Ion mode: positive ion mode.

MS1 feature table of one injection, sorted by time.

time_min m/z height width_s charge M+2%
4.51 155.019 6.1e0 6 - -
4.52 185.932 1.0e1 24 - -
4.52 131.979 3.0e0 8 - -
4.54 300.879 1.0e1 13 - -
4.56 178.999 1.3e1 26 - -
4.56 186.001 1.3e1 4 - -
4.56 211.436 6.1e0 10 - -
4.56 381.867 5.1e0 5 - -
4.57 109.974 1.2e1 12 - -
4.57 102.514 1.1e1 26 - -
4.57 188.989 7.1e0 8 - -
4.57 200.984 3.0e0 8 - -
4.59 126.975 1.5e1 11 - -
4.59 112.964 1.3e1 19 - -
4.59 382.866 9.1e0 7 - -
4.59 153.138 7.6e0 7 - -
4.61 153.968 1.2e1 18 - -
4.63 124.970 9.1e0 14 - -
4.63 223.077 7.1e0 18 - -
4.71 116.974 1.1e1 10 - -
4.71 121.967 6.1e0 9 - -
4.73 118.966 8.1e0 14 - -
4.74 112.961 1.2e1 7 - -
4.74 149.941 8.1e0 20 - -
4.76 377.855 5.1e0 9 - -
4.80 147.957 1.4e1 11 - -
4.81 189.940 1.2e1 6 - -
4.81 565.095 1.0e1 9 - -
4.85 126.973 1.3e1 8 - -
4.85 149.949 1.2e1 14 - -
4.86 304.878 1.5e1 11 - -
4.88 103.973 9.1e0 11 - -
4.90 243.905 9.1e0 9 - -
4.90 109.972 9.1e0 11 - -
4.91 100.968 1.8e1 14 - -
4.91 382.859 7.1e0 14 - -
4.91 102.953 3.0e0 9 - -
4.93 487.010 1.6e1 4 - -
4.93 342.096 1.1e1 8 - -
4.95 236.954 9.1e0 9 - -
